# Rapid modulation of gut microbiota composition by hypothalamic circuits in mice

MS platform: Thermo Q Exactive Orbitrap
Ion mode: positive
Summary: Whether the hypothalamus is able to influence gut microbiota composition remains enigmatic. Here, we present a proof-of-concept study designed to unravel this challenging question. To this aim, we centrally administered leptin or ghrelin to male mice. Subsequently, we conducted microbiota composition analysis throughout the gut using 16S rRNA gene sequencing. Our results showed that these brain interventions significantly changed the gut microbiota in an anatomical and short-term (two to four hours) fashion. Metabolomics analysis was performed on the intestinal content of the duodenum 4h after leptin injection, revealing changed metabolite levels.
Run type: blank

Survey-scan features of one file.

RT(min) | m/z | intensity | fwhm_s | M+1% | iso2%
14.28 | 215.9796 | 3.1e4 | 102 | - | -
14.28 | 230.9148 | 2.5e4 | 118 | - | -
14.28 | 133.0793 | 1.8e4 | 29 | - | -
14.28 | 284.8944 | 1.8e4 | 128 | - | -
14.28 | 328.8452 | 1.6e4 | 35 | - | -
14.28 | 108.0564 | 1.6e4 | 80 | - | -
14.28 | 139.1225 | 1.6e4 | 64 | - | -
14.28 | 138.1026 | 1.3e4 | 51 | - | -
14.28 | 168.9190 | 1.0e4 | 45 | - | -
14.33 | 83.0810 | 1.4e5 | 13 | - | -
14.33 | 83.0549 | 7.4e4 | 29 | - | -
14.33 | 82.0526 | 6.0e4 | 29 | - | -
14.33 | 223.9615 | 4.9e4 | 208 | - | -
14.33 | 293.8956 | 4.8e4 | 121 | - | -
14.33 | 96.9217 | 3.2e4 | 163 | - | -
14.33 | 144.9880 | 2.4e4 | 112 | - | -
14.33 | 351.8538 | 2.0e4 | 61 | - | -
14.33 | 318.8868 | 1.5e4 | 19 | - | -
14.33 | 206.9519 | 1.3e4 | 48 | - | -
14.33 | 135.0667 | 1.3e4 | 35 | - | -
14.33 | 152.1181 | 1.2e4 | 19 | - | -
14.33 | 108.0808 | 1.2e4 | 77 | - | -
14.33 | 184.0029 | 1.2e4 | 29 | - | -
14.33 | 196.9956 | 1.2e4 | 48 | - | -
14.38 | 153.0110 | 1.3e4 | 54 | - | -
14.38 | 61.0844 | 1.3e4 | 22 | - | -
14.44 | 83.0803 | 1.5e5 | 35 | - | -
14.44 | 141.9581 | 8.9e4 | 164 | - | -
14.44 | 136.0616 | 4.3e4 | 39 | - | -
14.44 | 199.9170 | 3.5e4 | 140 | - | -
14.44 | 335.8798 | 3.3e4 | 115 | - | -
14.44 | 144.9888 | 2.7e4 | 42 | - | -
14.44 | 183.9853 | 2.4e4 | 176 | - | -
14.44 | 203.9711 | 2.2e4 | 118 | - | -
14.44 | 225.8809 | 2.0e4 | 163 | - | -
14.44 | 95.0852 | 1.9e4 | 67 | - | -
14.44 | 171.9929 | 1.7e4 | 140 | - | -
14.44 | 201.9140 | 1.7e4 | 35 | - | -
14.44 | 378.8726 | 1.6e4 | 74 | - | -
14.44 | 222.1485 | 1.5e4 | 89 | - | -
14.44 | 252.9725 | 1.5e4 | 22 | - | -
14.44 | 224.9881 | 1.2e4 | 61 | - | -
14.44 | 123.0975 | 1.2e4 | 73 | - | -
14.49 | 110.0600 | 5.2e4 | 45 | - | -
14.49 | 188.9784 | 1.3e4 | 29 | - | -
14.54 | 84.0442 | 2.4e4 | 48 | - | -
14.54 | 213.1597 | 1.3e4 | 38 | - | -
14.60 | 83.0402 | 1.6e5 | 29 | - | -
14.60 | 139.9878 | 1.0e5 | 176 | - | -
14.60 | 232.9117 | 1.6e4 | 83 | - | -
14.60 | 158.9219 | 1.5e4 | 109 | - | -
14.65 | 84.0574 | 4.2e5 | 29 | - | -
14.65 | 66.0340 | 2.4e5 | 29 | - | -
14.65 | 241.0016 | 1.0e5 | 198 | - | -
14.65 | 81.0482 | 6.9e4 | 19 | - | -
14.65 | 226.9359 | 5.1e4 | 198 | - | -
14.65 | 174.1124 | 1.6e4 | 26 | - | -
14.65 | 303.8969 | 1.3e4 | 35 | - | -
14.65 | 85.0842 | 1.2e4 | 83 | - | -
14.65 | 268.8739 | 1.2e4 | 45 | - | -
14.70 | 134.9664 | 3.0e4 | 188 | - | -
14.70 | 183.9745 | 1.9e4 | 144 | - | -
14.70 | 92.0707 | 1.7e4 | 35 | - | -
14.70 | 91.0416 | 1.6e4 | 67 | - | -
14.70 | 250.9221 | 1.4e4 | 61 | - | -
14.76 | 110.0200 | 1.1e5 | 211 | - | -
14.76 | 172.9562 | 8.2e4 | 192 | - | -
14.76 | 179.1542 | 2.7e4 | 16 | - | -
14.76 | 140.9612 | 1.9e4 | 96 | - | -
14.76 | 238.0270 | 1.9e4 | 67 | - | -
14.76 | 129.0521 | 1.8e4 | 39 | - | -
14.76 | 301.8845 | 1.7e4 | 61 | - | -
14.76 | 126.0549 | 1.7e4 | 141 | - | -
14.76 | 165.1022 | 1.4e4 | 93 | - | -
14.76 | 118.1225 | 1.2e4 | 23 | - | -
14.81 | 142.9481 | 6.6e4 | 195 | - | -
14.81 | 208.9490 | 3.6e4 | 109 | - | -
14.81 | 198.9783 | 3.2e4 | 93 | - | -
14.81 | 125.9388 | 3.1e4 | 77 | - | -
14.81 | 212.9858 | 1.8e4 | 102 | - | -
14.81 | 171.9593 | 1.6e4 | 35 | - | -
14.81 | 166.1225 | 1.2e4 | 29 | - | -
14.81 | 71.0604 | 1.2e4 | 35 | - | -
14.81 | 138.9533 | 1.2e4 | 29 | - | -
14.81 | 134.0712 | 1.1e4 | 19 | - | -
14.87 | 82.0526 | 5.2e4 | 16 | - | -
14.87 | 144.1747 | 1.7e4 | 125 | - | -
14.87 | 199.9895 | 1.6e4 | 74 | - | -
14.87 | 151.0866 | 1.6e4 | 51 | - | -
14.87 | 160.1331 | 1.1e4 | 26 | - | -
14.92 | 83.0396 | 1.3e5 | 29 | - | -
14.92 | 183.0098 | 2.5e4 | 51 | - | -
14.92 | 243.8993 | 1.2e4 | 19 | - | -
14.92 | 238.0038 | 1.1e4 | 23 | - | -
14.97 | 217.9645 | 1.4e4 | 19 | - | -
14.97 | 337.8770 | 1.2e4 | 16 | - | -
15.02 | 108.0682 | 4.1e5 | 51 | - | -
15.02 | 181.9881 | 3.2e5 | 96 | 8 | -
15.02 | 83.0805 | 1.6e5 | 83 | - | -
15.02 | 124.1000 | 1.3e5 | 22 | - | -
15.02 | 142.1226 | 6.0e4 | 45 | - | -
15.02 | 181.0144 | 5.9e4 | 153 | - | -
15.02 | 227.9253 | 3.1e4 | 99 | - | -
15.02 | 225.0293 | 2.6e4 | 99 | - | -
15.02 | 273.8607 | 2.1e4 | 67 | - | -
15.02 | 240.0047 | 2.1e4 | 80 | - | -
15.02 | 348.0698 | 1.7e4 | 169 | - | -
15.02 | 283.1748 | 1.6e4 | 22 | - | -
15.02 | 80.9930 | 1.5e4 | 48 | - | -
15.02 | 111.0202 | 1.5e4 | 83 | - | -
15.08 | 74.0601 | 2.6e5 | 29 | - | -
15.08 | 164.9204 | 1.1e5 | 70 | - | -
15.08 | 227.9159 | 6.6e4 | 19 | - | -
15.08 | 249.8977 | 5.2e4 | 58 | - | -
15.08 | 89.0708 | 5.2e4 | 38 | - | -
15.08 | 180.8943 | 2.9e4 | 70 | - | -
15.08 | 283.8894 | 2.4e4 | 77 | - | -
15.08 | 334.8747 | 2.4e4 | 29 | - | -
15.08 | 144.9760 | 2.2e4 | 67 | - | -
15.08 | 222.0162 | 1.9e4 | 125 | - | -
15.08 | 169.9772 | 1.6e4 | 80 | - | -
15.08 | 265.8716 | 1.6e4 | 32 | - | -
15.08 | 188.9784 | 1.5e4 | 22 | - | -
15.08 | 154.1226 | 1.4e4 | 26 | - | -
15.08 | 80.0258 | 1.2e4 | 26 | - | -
15.13 | 183.9651 | 1.2e5 | 77 | - | -
15.13 | 136.0616 | 4.7e4 | 16 | - | -
15.13 | 158.9124 | 3.4e4 | 74 | - | -
15.13 | 137.9831 | 2.6e4 | 70 | - | -
15.13 | 182.0091 | 1.5e4 | 42 | - | -
15.13 | 120.0807 | 1.5e4 | 180 | - | -
15.13 | 117.0739 | 1.5e4 | 148 | - | -
15.13 | 275.9733 | 1.4e4 | 64 | - | -
15.13 | 143.9585 | 1.1e4 | 42 | - | -
15.19 | 83.0798 | 7.8e4 | 22 | - | -
15.19 | 196.0039 | 6.1e4 | 96 | - | -
15.19 | 184.0732 | 4.5e4 | 87 | - | -
15.19 | 109.5216 | 2.1e4 | 67 | - | -
15.19 | 222.1123 | 1.8e4 | 48 | - | -
15.19 | 137.9983 | 1.7e4 | 80 | - | -
15.19 | 156.1020 | 1.5e4 | 35 | - | -
15.19 | 211.9515 | 1.2e4 | 61 | - | -
15.19 | 240.0961 | 1.1e4 | 35 | - | -
15.24 | 83.0405 | 1.5e5 | 26 | - | -
15.24 | 365.9727 | 8.7e4 | 26 | - | -
15.24 | 81.0253 | 5.3e4 | 74 | - | -
15.24 | 382.9046 | 5.0e4 | 35 | - | -
15.24 | 377.9862 | 4.8e4 | 26 | - | -
15.24 | 338.9408 | 4.3e4 | 13 | - | -
15.24 | 390.9756 | 4.2e4 | 16 | - | -
15.24 | 551.0026 | 4.1e4 | 13 | - | -
15.24 | 409.9237 | 4.0e4 | 26 | - | -
15.24 | 295.0045 | 3.9e4 | 19 | - | -
15.24 | 563.0283 | 3.4e4 | 19 | - | -
15.24 | 342.9942 | 3.0e4 | 16 | - | -
15.24 | 223.0146 | 2.8e4 | 58 | - | -
15.24 | 412.9576 | 2.5e4 | 29 | - | -
15.24 | 594.9653 | 2.0e4 | 16 | - | -
15.24 | 292.0055 | 1.7e4 | 16 | - | -
15.24 | 469.8800 | 1.6e4 | 16 | - | -
15.24 | 356.0046 | 1.2e4 | 19 | - | -
15.29 | 293.0088 | 4.2e5 | 22 | - | -
15.29 | 60.0447 | 2.2e5 | 58 | - | -
15.29 | 271.0269 | 2.1e5 | 19 | - | -
15.29 | 314.9907 | 1.9e5 | 26 | - | -
15.29 | 248.0417 | 1.5e5 | 19 | - | -
15.29 | 343.9907 | 1.4e5 | 19 | - | -
15.29 | 308.9828 | 5.9e4 | 26 | - | -
15.29 | 250.0444 | 4.9e4 | 19 | - | -
15.29 | 541.0470 | 4.4e4 | 13 | - | -
15.29 | 330.9646 | 4.1e4 | 19 | - | -
15.29 | 302.9639 | 3.5e4 | 16 | - | -
15.29 | 572.9837 | 3.4e4 | 13 | - | -
15.29 | 585.0100 | 2.2e4 | 16 | - | -
15.29 | 248.0480 | 2.0e4 | 16 | - | -
15.29 | 392.9335 | 2.0e4 | 16 | - | -
15.29 | 362.9204 | 1.9e4 | 26 | - | -
15.29 | 316.9866 | 1.9e4 | 19 | - | -
15.29 | 364.9761 | 1.9e4 | 22 | - | -
15.29 | 484.9455 | 1.8e4 | 32 | - | -
15.29 | 139.1229 | 1.5e4 | 71 | - | -
15.29 | 166.0862 | 1.4e4 | 22 | - | -
15.29 | 196.0167 | 1.3e4 | 141 | - | -
15.34 | 399.9681 | 3.9e4 | 26 | - | -
15.34 | 467.8821 | 2.3e4 | 29 | - | -
15.34 | 345.2307 | 2.0e4 | 109 | - | -
15.34 | 101.0726 | 1.9e4 | 311 | - | -
15.51 | 199.1428 | 7.2e4 | 13 | - | -
15.51 | 224.9880 | 1.7e4 | 45 | - | -
15.51 | 108.0566 | 1.4e4 | 16 | - | -
15.51 | 80.0450 | 1.0e4 | 29 | - | -
15.61 | 198.0042 | 3.0e4 | 231 | - | -
15.61 | 362.8987 | 1.9e4 | 45 | - | -
15.61 | 335.8798 | 1.7e4 | 32 | - | -
15.61 | 178.9905 | 1.6e4 | 77 | - | -
15.61 | 228.2320 | 1.5e4 | 64 | - | -
15.61 | 250.9222 | 1.3e4 | 29 | - | -
15.61 | 91.0416 | 1.2e4 | 54 | - | -
15.67 | 94.0525 | 4.1e5 | 29 | - | -
15.67 | 108.0681 | 4.1e5 | 70 | - | -
